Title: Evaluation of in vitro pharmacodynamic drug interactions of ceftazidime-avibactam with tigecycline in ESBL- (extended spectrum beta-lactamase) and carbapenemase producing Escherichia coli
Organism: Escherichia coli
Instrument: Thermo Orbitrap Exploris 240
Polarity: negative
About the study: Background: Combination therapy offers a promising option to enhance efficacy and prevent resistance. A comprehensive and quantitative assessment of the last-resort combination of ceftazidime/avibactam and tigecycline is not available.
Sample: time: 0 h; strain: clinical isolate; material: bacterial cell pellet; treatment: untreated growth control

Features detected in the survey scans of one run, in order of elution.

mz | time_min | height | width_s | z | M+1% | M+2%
73.0295 | 10.27 | 3.6e5 | 4 | - | - | -
61.0181 | 10.29 | 2.0e6 | 6 | - | - | -
321.0495 | 10.29 | 2.5e5 | 8 | 1 | 11 | -
65.0146 | 10.29 | 1.6e5 | 112 | - | - | -
83.0251 | 10.30 | 2.9e5 | 16 | - | - | -
89.0245 | 10.32 | 3.2e5 | 30 | - | - | -
377.0923 | 10.32 | 1.1e5 | 64 | - | - | -
155.0019 | 10.33 | 3.5e5 | 32 | - | - | -
187.1090 | 10.33 | 1.2e5 | 7 | 1 | 7 | -
127.0014 | 10.34 | 4.7e5 | 6 | - | - | -
73.0295 | 10.35 | 4.1e5 | 17 | - | - | -
237.0617 | 10.36 | 1.5e5 | 23 | - | - | -
61.0181 | 10.39 | 2.0e6 | 8 | - | - | -
179.0383 | 10.39 | 1.2e5 | 13 | - | - | -
401.1307 | 10.40 | 8.8e4 | 6 | 1 | 21 | -
141.0140 | 10.40 | 7.2e4 | 3 | - | - | -
61.0182 | 10.41 | 2.0e6 | 3 | - | - | -
155.0019 | 10.43 | 3.4e5 | 6 | - | - | -
61.0181 | 10.48 | 2.0e6 | 5 | - | - | -
259.1301 | 10.49 | 1.3e5 | 6 | 1 | 18 | -
136.8634 | 10.49 | 8.5e4 | 35 | - | - | -
127.0015 | 10.50 | 3.7e5 | 4 | - | - | -
256.1304 | 10.50 | 1.4e5 | 8 | - | - | -
61.0182 | 10.51 | 1.9e6 | 3 | - | - | -
155.0019 | 10.51 | 3.5e5 | 6 | - | - | -
134.8948 | 10.51 | 2.0e5 | 4 | - | - | -
131.0351 | 10.51 | 1.4e5 | 8 | 1 | 7 | -
156.9910 | 10.55 | 6.7e5 | 7 | - | - | -
116.9287 | 10.56 | 3.0e5 | 9 | - | - | -
60.0180 | 10.58 | 9.0e4 | 4 | - | - | -
134.8948 | 10.60 | 2.8e5 | 6 | - | - | -
174.0885 | 10.66 | 8.9e4 | 4 | 1 | 8 | -
156.9910 | 10.67 | 6.3e5 | 4 | - | - | -
127.0014 | 10.71 | 3.7e5 | 9 | - | - | -
83.0251 | 10.72 | 3.0e5 | 11 | - | - | -
61.0182 | 10.74 | 1.9e6 | 3 | - | - | -
61.0181 | 10.76 | 1.9e6 | 2 | - | - | -
142.0204 | 10.76 | 2.7e5 | 7 | - | - | -
127.0014 | 10.77 | 3.4e5 | 10 | - | - | -
83.0252 | 10.77 | 2.9e5 | 4 | - | - | -
60.0197 | 10.77 | 7.8e4 | 5 | - | - | -
73.0296 | 10.78 | 3.9e5 | 3 | - | - | -
61.9891 | 10.78 | 1.2e5 | 3 | - | - | -
141.0186 | 10.78 | 9.6e4 | 4 | - | - | -
61.0181 | 10.79 | 1.9e6 | 6 | - | - | -
156.9910 | 10.81 | 6.3e5 | 4 | - | - | -
330.0612 | 10.81 | 1.2e5 | 8 | 1 | 9 | -
160.0825 | 10.84 | 6.4e5 | 13 | - | - | -
142.0205 | 10.84 | 2.6e5 | 3 | - | - | -
89.0245 | 10.85 | 2.8e5 | 5 | - | - | -
60.0180 | 10.85 | 8.0e4 | 5 | - | - | -
61.0181 | 10.86 | 1.9e6 | 3 | - | - | -
172.9581 | 10.86 | 2.1e5 | 33 | - | - | -
155.0019 | 10.87 | 4.0e5 | 26 | - | - | -
127.0016 | 10.88 | 2.9e5 | 4 | - | - | -
61.0181 | 10.89 | 1.9e6 | 9 | - | - | -
73.0296 | 10.89 | 4.0e5 | 8 | - | - | -
83.0251 | 10.90 | 3.2e5 | 19 | - | - | -
73.0296 | 10.91 | 3.8e5 | 3 | - | - | -
131.0351 | 10.92 | 3.2e5 | 7 | - | - | -
89.0245 | 10.93 | 3.0e5 | 8 | - | - | -
410.5641 | 10.93 | 1.7e5 | 7 | 2 | 31 | -
156.9910 | 10.94 | 6.2e5 | 7 | - | - | -
134.8663 | 10.95 | 8.2e4 | 24 | - | - | -
288.1202 | 10.97 | 4.8e5 | 7 | 1 | 12 | -
245.1144 | 10.97 | 1.8e5 | 6 | 1 | 11 | -
156.9910 | 10.98 | 5.7e5 | 2 | - | - | -
131.0351 | 10.98 | 3.5e5 | 23 | - | - | -
91.0302 | 11.00 | 7.2e4 | 33 | - | - | -
61.0181 | 11.01 | 2.0e6 | 9 | - | - | -
249.0552 | 11.01 | 7.3e5 | 7 | 1 | 8 | 4
271.0371 | 11.01 | 9.5e4 | 7 | 1 | 17 | -
156.9910 | 11.02 | 5.8e5 | 2 | - | - | -
61.0182 | 11.03 | 2.0e6 | 3 | - | - | -
89.0245 | 11.04 | 2.9e5 | 6 | - | - | -
61.0181 | 11.05 | 2.0e6 | 3 | - | - | -
65.0146 | 11.05 | 1.4e5 | 8 | - | - | -
116.9287 | 11.07 | 4.2e5 | 29 | - | - | -
127.0014 | 11.07 | 2.8e5 | 12 | - | - | -
132.8680 | 11.07 | 2.5e5 | 9 | - | - | -
156.9910 | 11.08 | 6.2e5 | 6 | - | - | -
276.0232 | 11.08 | 3.2e5 | 78 | 1 | 4 | 40
172.9581 | 11.08 | 2.0e5 | 11 | - | - | -
61.0181 | 11.10 | 2.0e6 | 2 | - | - | -
146.9661 | 11.11 | 2.2e6 | 7 | - | - | -
73.0295 | 11.13 | 4.0e5 | 9 | - | - | -
272.8833 | 11.16 | 1.3e5 | 26 | - | - | -
313.9311 | 11.17 | 7.8e4 | 22 | - | - | -
116.9287 | 11.18 | 4.3e5 | 4 | - | - | -
208.9347 | 11.18 | 1.3e5 | 77 | - | - | -
235.9537 | 11.18 | 7.1e4 | 70 | - | - | -
160.0825 | 11.19 | 7.6e5 | 4 | - | - | -
410.0620 | 11.19 | 9.8e4 | 12 | - | - | -
60.0182 | 11.20 | 1.1e5 | 4 | - | - | -
179.0383 | 11.21 | 1.4e5 | 39 | - | - | -
350.0407 | 11.21 | 7.1e4 | 12 | - | - | -
134.0473 | 11.22 | 8.3e4 | 4 | - | - | -
657.1243 | 11.23 | 1.1e5 | 9 | 1 | 22 | -
651.1161 | 11.24 | 9.2e4 | 7 | 1 | 32 | -
328.0587 | 11.25 | 1.2e6 | 10 | 1 | 12 | 5
613.1599 | 11.25 | 5.6e5 | 5 | 1 | 24 | 8
307.0746 | 11.25 | 5.5e5 | 6 | - | - | -
272.0889 | 11.25 | 5.2e5 | 6 | 1 | 11 | -
73.0295 | 11.25 | 4.4e5 | 11 | - | - | -
344.0328 | 11.25 | 4.0e5 | 11 | 1 | 11 | 28
76.5199 | 11.25 | 1.6e5 | 6 | - | - | -
288.0662 | 11.25 | 1.6e5 | 6 | - | - | -
254.0783 | 11.25 | 7.6e4 | 6 | - | - | -
305.0449 | 11.25 | 7.4e4 | 6 | - | - | -
61.0182 | 11.26 | 2.2e6 | 3 | - | - | -
653.1392 | 11.26 | 1.2e6 | 5 | 1 | 26 | 4
406.0023 | 11.26 | 9.3e5 | 5 | 1 | 15 | 6
635.1419 | 11.26 | 3.4e5 | 7 | 1 | 23 | 8
187.0250 | 11.26 | 3.3e5 | 6 | 1 | 8 | -
675.1211 | 11.26 | 2.3e5 | 7 | 1 | 26 | -
325.9911 | 11.26 | 1.5e5 | 5 | - | - | -
428.0592 | 11.27 | 3.8e5 | 10 | 1 | 15 | -
693.1180 | 11.27 | 1.6e5 | 5 | 1 | 30 | -
191.0199 | 11.27 | 1.2e5 | 4 | - | - | -
61.0181 | 11.28 | 2.2e6 | 4 | - | - | -
347.0531 | 11.28 | 1.8e5 | 7 | - | - | -
445.9814 | 11.28 | 1.1e5 | 6 | 1 | 37 | -
332.1465 | 11.28 | 9.2e4 | 7 | - | - | -
315.0490 | 11.28 | 8.5e4 | 7 | - | - | -
424.0335 | 11.28 | 8.1e4 | 5 | - | - | -
245.1144 | 11.29 | 1.1e6 | 6 | 1 | 12 | -
89.0245 | 11.29 | 3.4e5 | 41 | 1 | 5 | -
664.1174 | 11.29 | 1.4e5 | 6 | - | - | -
444.0331 | 11.29 | 1.3e5 | 11 | 1 | 18 | -
134.0473 | 11.29 | 1.2e5 | 4 | - | - | -
346.0441 | 11.29 | 9.2e4 | 8 | - | - | -
697.1028 | 11.29 | 8.0e4 | 9 | 1 | 32 | -
309.1093 | 11.30 | 9.6e4 | 4 | - | - | -
110.9854 | 11.33 | 1.5e5 | 9 | - | - | -
61.0183 | 11.34 | 2.1e6 | 3 | - | - | -
169.8773 | 11.34 | 7.1e5 | 5 | - | - | -
158.9119 | 11.34 | 3.2e5 | 4 | - | - | -
160.9116 | 11.34 | 3.0e5 | 4 | - | - | -
169.8748 | 11.34 | 2.5e5 | 5 | - | - | -
171.8744 | 11.34 | 2.3e5 | 5 | - | - | -
167.8777 | 11.35 | 7.8e5 | 5 | - | - | -
156.9910 | 11.35 | 5.4e5 | 21 | - | - | -
146.9661 | 11.36 | 7.8e5 | 5 | - | - | -
123.9022 | 11.36 | 1.5e5 | 247 | - | - | -
208.9347 | 11.36 | 1.4e5 | 6 | - | - | -
272.8833 | 11.36 | 1.2e5 | 6 | - | - | -
235.9537 | 11.36 | 7.6e4 | 6 | - | - | -
61.0182 | 11.37 | 2.0e6 | 3 | - | - | -
160.0825 | 11.38 | 5.9e5 | 6 | - | - | -
236.9529 | 11.38 | 3.3e5 | 13 | - | - | -
116.9287 | 11.39 | 4.8e5 | 9 | - | - | -
60.0193 | 11.39 | 1.2e5 | 6 | - | - | -
134.8948 | 11.40 | 1.5e6 | 11 | - | - | -
231.0236 | 11.40 | 2.0e5 | 4 | - | - | -
132.8680 | 11.40 | 1.9e5 | 3 | - | - | -
135.8949 | 11.40 | 1.5e5 | 18 | - | - | -
106.0412 | 11.40 | 1.1e5 | 4 | - | - | -
73.5675 | 11.40 | 9.0e4 | 3 | - | - | -
136.8918 | 11.41 | 5.3e5 | 11 | - | - | -
65.0146 | 11.41 | 1.8e5 | 106 | - | - | -
133.0522 | 11.41 | 1.2e5 | 2 | - | - | -
178.8431 | 11.41 | 1.0e5 | 11 | - | - | -
178.8405 | 11.41 | 7.7e4 | 11 | - | - | -
176.8435 | 11.42 | 1.1e5 | 11 | - | - | -
744.1048 | 11.43 | 1.7e5 | 6 | 1 | 26 | -
61.0181 | 11.44 | 2.1e6 | 11 | - | - | -
662.6032 | 11.44 | 2.8e5 | 4 | 1 | 15 | -
73.5676 | 11.44 | 2.5e5 | 4 | - | - | -
406.0024 | 11.44 | 1.6e5 | 6 | 1 | 14 | 14
194.9970 | 11.44 | 8.0e4 | 7 | - | - | -
601.0781 | 11.44 | 7.5e4 | 4 | 2 | 49 | -
128.0354 | 11.45 | 1.0e6 | 3 | - | - | -
831.1369 | 11.45 | 1.4e5 | 7 | - | - | -
100.9337 | 11.45 | 1.2e5 | 4 | - | - | -
133.9919 | 11.45 | 8.4e4 | 27 | - | - | -
158.9393 | 11.46 | 3.5e5 | 82 | - | - | -
306.0404 | 11.46 | 2.5e5 | 7 | - | - | -
309.0400 | 11.46 | 1.2e5 | 7 | - | - | -
237.0617 | 11.46 | 7.7e4 | 9 | - | - | -
387.2255 | 11.47 | 8.7e4 | 6 | - | - | -
542.0586 | 11.47 | 8.5e4 | 6 | - | - | -
809.1542 | 11.48 | 3.5e5 | 6 | 1 | 35 | 14
78.9591 | 11.48 | 2.2e5 | 6 | - | - | -
246.9712 | 11.48 | 1.6e5 | 8 | - | - | -
179.0382 | 11.48 | 1.2e5 | 9 | - | - | -
746.1009 | 11.48 | 1.0e5 | 6 | 2 | 50 | -
217.0831 | 11.48 | 8.8e4 | 6 | - | - | -
243.9768 | 11.48 | 8.4e4 | 8 | - | - | -
814.1709 | 11.48 | 8.3e4 | 6 | - | - | -
184.0019 | 11.48 | 8.1e4 | 7 | - | - | -
245.9712 | 11.49 | 1.5e6 | 9 | 1 | 4 | 4
150.0594 | 11.49 | 8.0e5 | 4 | - | - | -
165.9603 | 11.49 | 2.1e5 | 8 | - | - | -
808.1178 | 11.49 | 1.8e5 | 6 | 1 | 26 | -
228.0491 | 11.49 | 1.8e5 | 8 | - | - | -
227.9607 | 11.49 | 1.7e5 | 9 | - | - | -
735.1097 | 11.49 | 1.4e5 | 6 | 2 | 63 | -
128.0354 | 11.50 | 1.9e6 | 4 | 1 | 5 | -
102.0561 | 11.50 | 1.2e6 | 5 | 1 | 4 | -
136.0438 | 11.50 | 5.1e5 | 2 | - | - | -
